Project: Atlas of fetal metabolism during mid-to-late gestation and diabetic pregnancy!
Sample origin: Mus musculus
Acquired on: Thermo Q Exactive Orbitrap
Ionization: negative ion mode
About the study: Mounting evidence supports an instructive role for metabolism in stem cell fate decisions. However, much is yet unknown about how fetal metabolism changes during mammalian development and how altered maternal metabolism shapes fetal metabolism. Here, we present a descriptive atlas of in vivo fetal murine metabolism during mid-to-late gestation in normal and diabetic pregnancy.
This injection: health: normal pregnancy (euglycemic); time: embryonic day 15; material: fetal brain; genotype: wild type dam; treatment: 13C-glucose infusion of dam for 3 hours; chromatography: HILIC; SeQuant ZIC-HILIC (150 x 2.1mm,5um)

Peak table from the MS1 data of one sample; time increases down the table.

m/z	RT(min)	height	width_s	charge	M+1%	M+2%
306.895	17.93	2.6e4	55	-	-	-
448.834	17.93	2.5e4	31	-	-	-
288.885	17.93	2.1e4	44	-	-	-
286.921	17.93	1.9e4	45	-	-	-
388.863	17.93	1.7e4	17	-	-	-
386.860	17.93	1.4e4	34	-	-	-
330.911	17.93	1.1e4	275	-	-	-
295.921	17.93	1.1e4	44	-	-	-
259.918	17.93	1.0e4	20	-	-	-
266.928	17.98	1.1e5	37	-	-	-
332.899	17.98	6.7e4	24	-	-	-
394.848	17.98	4.9e4	30	-	-	-
352.892	17.98	4.5e4	38	-	-	-
264.907	17.98	3.9e4	51	-	-	-
370.870	17.98	3.7e4	31	-	-	-
378.871	17.98	3.3e4	24	-	-	-
434.840	17.98	3.2e4	30	-	-	-
330.879	17.98	2.5e4	34	-	-	-
338.883	17.98	2.4e4	14	-	-	-
239.928	17.98	2.3e4	24	-	-	-
318.886	17.98	2.3e4	17	-	-	-
417.973	17.98	2.2e4	38	-	-	-
300.892	17.98	1.8e4	14	-	-	-
454.837	17.98	1.5e4	31	-	-	-
335.880	17.98	1.4e4	20	-	-	-
240.948	17.98	1.3e4	27	-	-	-
406.878	17.98	1.2e4	17	-	-	-
527.969	17.98	1.1e4	24	-	-	-
372.891	18.04	9.2e4	24	-	-	-
303.900	18.04	8.3e4	24	-	-	-
344.875	18.04	7.4e4	20	-	-	-
356.883	18.04	7.1e4	24	-	-	-
291.893	18.04	6.4e4	24	-	-	-
250.919	18.04	6.1e4	20	-	-	-
364.871	18.04	6.0e4	34	-	-	-
306.920	18.04	4.9e4	27	-	-	-
418.863	18.04	4.2e4	24	-	-	-
283.905	18.04	2.8e4	24	-	-	-
304.899	18.04	2.6e4	17	-	-	-
292.910	18.04	2.6e4	14	-	-	-
500.810	18.04	2.6e4	17	-	-	-
436.841	18.04	2.5e4	20	-	-	-
258.908	18.04	2.2e4	20	-	-	-
483.944	18.04	2.2e4	24	-	-	-
524.827	18.04	2.1e4	20	-	-	-
589.908	18.04	2.0e4	14	-	-	-
611.951	18.04	1.7e4	17	-	-	-
330.894	18.04	1.7e4	14	-	-	-
238.890	18.04	1.0e4	21	-	-	-
336.886	18.10	8.2e4	20	-	-	-
409.864	18.10	7.6e4	20	-	-	-
182.990	18.10	6.7e4	133	-	-	-
438.862	18.10	6.5e4	20	-	-	-
515.828	18.10	6.4e4	27	-	-	-
495.831	18.10	6.4e4	24	-	-	-
389.868	18.10	6.2e4	17	-	-	-
450.839	18.10	5.6e4	24	-	-	-
397.857	18.10	5.6e4	20	-	-	-
333.896	18.10	5.3e4	20	-	-	-
311.889	18.10	5.1e4	17	-	-	-
442.849	18.10	4.8e4	24	-	-	-
373.883	18.10	4.1e4	20	-	-	-
417.854	18.10	4.1e4	20	-	-	-
478.854	18.10	4.1e4	24	-	-	-
523.816	18.10	3.7e4	17	-	-	-
503.820	18.10	3.6e4	34	-	-	-
470.834	18.10	2.9e4	31	-	-	-
432.855	18.10	2.7e4	30	-	-	-
101.979	18.10	2.6e4	44	-	-	-
384.874	18.10	2.2e4	13	-	-	-
313.901	18.10	2.0e4	27	-	-	-
210.079	18.10	1.9e4	17	-	-	-
661.773	18.10	1.7e4	17	-	-	-
379.872	18.10	1.4e4	20	-	-	-
331.892	18.10	1.3e4	17	-	-	-
100.995	18.15	7.3e4	14	-	-	-
462.846	18.15	6.7e4	20	-	-	-
419.864	18.15	5.7e4	20	-	-	-
366.883	18.15	5.7e4	27	-	-	-
505.831	18.15	5.6e4	24	-	-	-
548.813	18.15	5.2e4	20	-	-	-
558.813	18.15	4.6e4	24	-	-	-
399.868	18.15	4.6e4	24	-	-	-
568.810	18.15	4.5e4	24	-	-	-
538.817	18.15	4.2e4	27	-	-	-
386.878	18.15	4.1e4	27	-	-	-
556.802	18.15	3.9e4	31	-	-	-
100.979	18.15	3.6e4	37	-	-	-
485.835	18.15	3.5e4	24	-	-	-
376.863	18.15	3.0e4	17	-	-	-
576.798	18.15	2.9e4	27	-	-	-
611.795	18.15	2.8e4	17	-	-	-
346.886	18.15	2.7e4	20	-	-	-
578.810	18.15	2.2e4	13	-	-	-
735.746	18.15	2.2e4	17	-	-	-
396.859	18.15	1.9e4	17	-	-	-
323.881	18.15	1.7e4	24	-	-	-
767.740	18.15	1.7e4	17	-	-	-
112.997	18.15	1.3e4	148	-	-	-
100.972	18.21	1.1e5	17	-	-	-
314.898	18.21	8.5e4	31	-	-	-
368.381	18.21	7.7e4	27	2	60	-
348.385	18.21	7.6e4	27	2	52	-
100.994	18.21	7.6e4	20	-	-	-
760.745	18.21	6.1e4	24	-	-	-
452.849	18.21	4.7e4	24	-	-	-
122.950	18.21	4.6e4	27	-	-	-
758.747	18.21	3.6e4	27	-	-	-
644.781	18.21	3.2e4	24	-	-	-
591.798	18.21	2.9e4	20	-	-	-
715.748	18.21	2.7e4	31	-	-	-
641.772	18.21	2.5e4	20	-	-	-
697.764	18.21	2.4e4	17	-	-	-
682.764	18.21	2.3e4	14	-	-	-
182.896	18.21	2.1e4	51	-	-	-
472.847	18.21	2.0e4	27	-	-	-
750.744	18.21	2.0e4	17	-	-	-
579.806	18.27	2.1e5	24	1	13	-
685.769	18.27	2.1e5	24	1	12	-
632.787	18.27	1.7e5	24	1	19	-
738.752	18.27	1.5e5	24	1	25	-
484.847	18.27	1.2e5	34	-	-	-
791.734	18.27	1.1e5	20	-	-	-
182.987	18.27	1.1e5	27	-	-	-
401.367	18.27	9.5e4	27	-	-	-
526.824	18.27	8.0e4	27	-	-	-
877.701	18.27	7.9e4	20	-	-	-
707.763	18.27	7.7e4	24	-	-	-
683.435	18.27	6.7e4	20	-	-	-
866.710	18.27	6.0e4	20	-	-	-
652.785	18.27	5.3e4	27	-	-	-
754.077	18.27	5.3e4	17	-	-	-
983.665	18.27	4.7e4	17	-	-	-
178.974	18.27	4.2e4	44	-	-	-
860.042	18.27	4.0e4	17	-	-	-
580.308	18.27	3.6e4	20	2	80	-
439.860	18.27	3.3e4	24	-	-	-
873.373	18.27	3.3e4	14	-	-	-
711.427	18.27	2.6e4	14	-	-	-
817.391	18.27	2.6e4	17	-	-	-
886.717	18.27	2.4e4	20	-	-	-
664.776	18.27	2.4e4	17	-	-	-
972.672	18.27	2.4e4	14	-	-	-
825.221	18.27	2.3e4	17	-	-	-
716.751	18.27	2.3e4	17	-	-	-
780.755	18.27	2.2e4	14	-	-	-
864.709	18.27	2.2e4	17	-	-	-
633.290	18.27	2.2e4	17	-	-	-
91.637	18.27	2.0e4	20	-	-	-
546.821	18.32	2.1e5	31	-	-	-
771.738	18.32	1.5e5	24	1	20	-
654.783	18.32	1.3e5	24	-	-	-
453.847	18.32	8.8e4	27	-	-	-
100.987	18.32	8.6e4	21	-	-	-
908.700	18.32	8.4e4	24	-	-	-
378.883	18.32	8.1e4	34	-	-	-
844.717	18.32	8.0e4	24	-	-	-
182.935	18.32	7.6e4	175	-	-	-
601.799	18.32	7.5e4	24	-	-	-
802.735	18.32	7.4e4	24	-	-	-
732.087	18.32	6.9e4	17	-	-	-
789.398	18.32	6.7e4	17	-	-	-
122.980	18.32	6.6e4	20	-	-	-
897.698	18.32	6.4e4	20	-	-	-
101.011	18.32	6.3e4	17	-	-	-
696.770	18.32	6.1e4	20	-	-	-
666.276	18.32	6.0e4	24	2	44	-
343.894	18.32	5.6e4	31	-	-	-
100.997	18.32	5.2e4	20	-	-	-
749.756	18.32	4.7e4	20	-	-	-
813.727	18.32	4.4e4	20	-	-	-
246.941	18.32	4.3e4	27	-	-	-
838.052	18.32	4.2e4	17	-	-	-
188.909	18.32	4.1e4	24	-	-	-
100.970	18.32	3.5e4	27	-	-	-
719.258	18.32	3.5e4	20	2	119	-
295.403	18.32	3.4e4	27	-	-	-
643.793	18.32	3.4e4	27	-	-	-
560.313	18.32	3.2e4	24	2	86	-
590.811	18.32	3.2e4	20	-	-	-
166.933	18.32	2.9e4	27	-	-	-
686.272	18.32	2.9e4	20	2	90	-
739.254	18.32	2.8e4	14	2	136	-
183.027	18.32	2.8e4	48	-	-	-
655.284	18.32	2.8e4	24	-	-	-
184.938	18.32	2.7e4	24	-	-	-
84.989	18.32	2.7e4	34	-	-	-
99.041	18.32	2.5e4	34	-	-	-
164.976	18.32	2.4e4	21	-	-	-
717.758	18.32	2.0e4	17	-	-	-
359.889	18.32	2.0e4	31	-	-	-
449.858	18.32	1.9e4	24	-	-	-
602.299	18.32	1.8e4	20	-	-	-
79.863	18.32	1.5e4	14	-	-	-
142.994	18.32	1.4e4	48	-	-	-
145.982	18.38	2.2e5	24	-	-	-
96.986	18.38	2.2e5	27	-	-	-
134.984	18.38	1.3e5	41	-	-	-
277.923	18.38	1.3e5	34	-	-	-
268.923	18.38	9.7e4	34	-	-	-
237.930	18.38	7.4e4	24	-	-	-
182.954	18.38	6.5e4	113	-	-	-
124.000	18.38	5.2e4	31	-	-	-
82.973	18.38	4.9e4	17	-	-	-
160.963	18.38	4.8e4	41	-	-	-
147.961	18.38	4.7e4	24	-	-	-
356.901	18.38	4.6e4	34	-	-	-
165.971	18.38	4.3e4	24	-	-	-
855.718	18.38	3.6e4	17	-	-	-
143.031	18.38	3.3e4	31	-	-	-
81.989	18.38	3.3e4	34	-	-	-
970.674	18.38	2.7e4	20	-	-	-
293.918	18.38	2.6e4	27	-	-	-
919.690	18.38	2.4e4	14	-	-	-
168.971	18.38	2.0e4	17	-	-	-
190.953	18.38	1.7e4	13	-	-	-
246.960	18.38	1.4e4	369	-	-	-
100.000	18.44	1.4e5	31	-	-	-
100.973	18.44	1.4e5	34	-	-	-
200.955	18.44	1.3e5	78	-	-	-
100.987	18.44	9.1e4	34	-	-	-
587.793	18.44	8.7e4	14	-	-	-
726.743	18.44	8.7e4	14	-	-	-
673.761	18.44	8.6e4	17	-	-	-
693.756	18.44	7.8e4	17	1	30	-
746.744	18.44	6.1e4	20	-	-	-
779.725	18.44	5.8e4	17	-	-	-
187.953	18.44	5.7e4	21	-	-	-
799.721	18.44	4.7e4	10	-	-	-
100.988	18.44	3.8e4	24	-	-	-
609.785	18.44	3.5e4	31	-	-	-
852.707	18.44	3.3e4	20	-	-	-
253.925	18.44	3.2e4	27	-	-	-
878.701	18.44	3.0e4	17	-	-	-
228.956	18.44	2.7e4	24	-	-	-
704.760	18.44	2.5e4	27	-	-	-
228.893	18.44	2.5e4	27	-	-	-
821.714	18.44	2.5e4	20	-	-	-
188.945	18.44	2.4e4	17	-	-	-
99.004	18.44	2.3e4	34	-	-	-
757.742	18.44	2.1e4	20	-	-	-
768.731	18.44	2.1e4	24	-	-	-
183.023	18.44	1.7e4	17	-	-	-
874.694	18.44	1.7e4	20	-	-	-
162.936	18.44	1.4e4	13	-	-	-
375.867	18.49	1.8e5	14	-	-	-
628.766	18.49	1.6e5	14	-	-	-
840.694	18.49	1.2e5	14	-	-	-
620.779	18.49	1.1e5	14	-	-	-
734.730	18.49	9.3e4	14	-	-	-
946.658	18.49	8.1e4	10	-	-	-
562.795	18.49	8.1e4	14	-	-	-
567.797	18.49	6.6e4	14	-	-	-
662.769	18.49	5.8e4	27	-	-	-
670.755	18.49	4.3e4	10	-	-	-
114.999	18.49	3.0e4	79	-	-	-
184.951	18.49	2.0e4	158	-	-	-
456.831	18.55	2.0e5	14	-	-	-
522.803	18.55	1.6e5	17	-	-	-
366.842	18.61	2.2e5	17	-	-	-
288.894	18.61	1.4e5	17	-	-	-
187.932	18.61	6.5e4	27	-	-	-
246.902	18.61	5.9e4	17	-	-	-
410.832	18.61	5.2e4	14	-	-	-
293.897	18.61	3.4e4	14	-	-	-
78.957	18.61	1.6e4	21	-	-	-
448.787	18.66	2.2e5	14	-	-	-
382.815	18.66	1.8e5	17	-	-	-
178.932	18.66	8.3e4	27	-	-	-
222.922	18.66	8.1e4	38	-	-	-
426.805	18.66	6.9e4	14	-	-	-
488.779	18.66	6.5e4	14	-	-	-
504.752	18.66	5.8e4	14	-	-	-
328.847	18.66	5.2e4	17	-	-	-
216.929	18.66	5.0e4	34	-	-	-
388.849	18.66	3.9e4	14	-	-	-
266.912	18.66	3.1e4	17	-	-	-
304.868	18.73	2.0e5	27	-	-	-
464.760	18.73	1.6e5	17	-	-	-
158.948	18.73	5.1e4	31	-	-	-
384.813	18.73	3.9e4	14	-	-	-
520.725	18.73	3.9e4	27	-	-	-
306.866	18.73	3.3e4	24	-	-	-
269.878	18.73	2.3e4	17	-	-	-
116.943	18.78	2.1e5	17	-	-	-
398.789	18.78	1.6e5	35	-	-	-
116.953	18.78	1.5e5	17	-	-	-
404.823	18.78	1.1e5	28	-	-	-
262.876	18.78	1.0e5	31	-	-	-
442.779	18.78	1.0e5	24	-	-	-
161.955	18.78	9.7e4	34	-	-	-
580.690	18.78	8.8e4	42	-	-	-
344.821	18.78	8.2e4	28	-	-	-
564.716	18.78	7.4e4	14	-	-	-
160.924	18.78	6.8e4	27	-	-	-
72.961	18.78	6.7e4	14	-	-	-
482.733	18.78	5.9e4	31	-	-	-
244.930	18.78	5.7e4	34	-	-	-
542.734	18.78	5.7e4	24	-	-	-
602.671	18.78	5.0e4	17	-	-	-
400.787	18.78	4.7e4	27	-	-	-
504.779	18.78	4.4e4	34	-	-	-
582.688	18.78	4.3e4	21	-	-	-
138.921	18.78	4.2e4	14	-	-	-
664.670	18.78	3.7e4	10	-	-	-
220.850	18.78	3.4e4	31	-	-	-
444.777	18.78	2.8e4	31	-	-	-
536.699	18.78	2.7e4	48	-	-	-
406.821	18.78	2.3e4	17	-	-	-
240.894	18.78	2.0e4	13	-	-	-
180.950	18.78	1.9e4	31	-	-	-
95.973	18.78	1.9e4	41	-	-	-
480.734	18.84	1.8e5	24	-	-	-
72.975	18.84	7.7e4	13	-	-	-
159.005	18.84	5.4e4	38	-	-	-
618.645	18.84	4.1e4	48	-	-	-
284.884	18.84	3.8e4	27	-	-	-
97.963	18.84	3.7e4	34	-	-	-
114.978	18.84	3.5e4	34	-	-	-
360.834	18.84	3.3e4	24	-	-	-
141.953	18.84	3.1e4	34	-	-	-
134.924	18.84	3.1e4	59	-	-	-
620.643	18.84	2.7e4	27	-	-	-
220.897	18.84	2.7e4	13	-	-	-
559.707	18.84	2.6e4	41	-	-	-
702.626	18.84	2.5e4	13	-	-	-
682.643	18.84	2.3e4	27	-	-	-
818.556	18.84	2.0e4	55	-	-	-
604.734	18.84	1.8e4	17	-	-	-
820.555	18.84	1.7e4	31	-	-	-
94.989	18.84	1.5e4	34	-	-	-
458.753	18.89	2.1e5	31	-	-	-
141.972	18.89	1.8e5	34	-	-	-
360.795	18.89	1.7e5	27	-	-	-
116.962	18.89	1.7e5	38	-	-	-
238.896	18.89	1.4e5	27	-	-	-
520.752	18.89	1.2e5	31	-	-	-
134.968	18.89	9.9e4	34	-	-	-
382.841	18.89	9.7e4	27	-	-	-
422.795	18.89	9.0e4	27	-	-	-
160.969	18.89	8.0e4	27	-	-	-
116.963	18.89	7.2e4	31	-	-	-
285.852	18.89	7.1e4	27	-	-	-
198.934	18.89	6.1e4	24	-	-	-
203.906	18.89	5.6e4	27	-	-	-
116.965	18.89	5.2e4	24	-	-	-
116.940	18.89	5.2e4	27	-	-	-
154.934	18.89	5.1e4	21	-	-	-
202.916	18.89	4.9e4	62	-	-	-
432.735	18.89	4.8e4	55	-	-	-
198.911	18.89	4.8e4	31	-	-	-
198.893	18.89	4.6e4	24	-	-	-
620.708	18.89	4.1e4	61	-	-	-
560.707	18.89	4.1e4	48	-	-	-
680.645	18.89	3.9e4	45	-	-	-
115.015	18.89	3.0e4	31	-	-	-
224.882	18.89	2.9e4	21	-	-	-
622.706	18.89	2.7e4	38	-	-	-
856.511	18.89	2.5e4	35	-	-	-
150.945	18.89	2.5e4	34	-	-	-
280.848	18.89	2.4e4	14	-	-	-
95.994	18.89	2.3e4	34	-	-	-
139.991	18.89	2.2e4	31	-	-	-
144.953	18.89	2.1e4	69	-	-	-
365.964	18.89	1.7e4	76	-	-	-
414.763	18.95	1.9e5	38	-	-	-
177.929	18.95	1.9e5	27	-	-	-
115.974	18.95	1.7e5	31	-	-	-
376.769	18.95	1.5e5	27	-	-	-
97.982	18.95	1.5e5	38	-	-	-
242.893	18.95	1.5e5	27	-	-	-
256.868	18.95	1.3e5	24	-	-	-
240.856	18.95	1.1e5	24	-	-	-
512.682	18.95	1.0e5	55	-	-	-
360.860	18.95	9.6e4	24	-	-	-
400.813	18.95	9.1e4	24	-	-	-
498.706	18.95	8.3e4	45	-	-	-
174.922	18.95	8.1e4	27	-	-	-
194.947	18.95	7.6e4	75	-	-	-
416.761	18.95	7.3e4	34	-	-	-
574.682	18.95	7.1e4	52	-	-	-
658.664	18.95	6.9e4	45	-	-	-
98.947	18.95	6.8e4	27	-	-	-
460.751	18.95	6.1e4	41	-	-	-
266.009	18.95	5.5e4	97	-	-	-
150.957	18.95	5.4e4	62	-	-	-
72.962	18.95	5.4e4	17	-	-	-
100.963	18.95	5.0e4	34	-	-	-
159.963	18.95	5.0e4	31	-	-	-
196.924	18.95	4.8e4	31	-	-	-
376.807	18.95	4.6e4	27	-	-	-
202.900	18.95	4.5e4	27	-	-	-
238.883	18.95	4.5e4	27	-	-	-
119.000	18.95	4.4e4	27	-	-	-
522.750	18.95	3.9e4	38	-	-	-
182.908	18.95	3.3e4	24	-	-	-
576.680	18.95	3.3e4	48	-	-	-
74.972	18.95	3.0e4	31	-	-	-
219.880	18.95	2.9e4	21	-	-	-
508.730	18.95	2.8e4	41	-	-	-
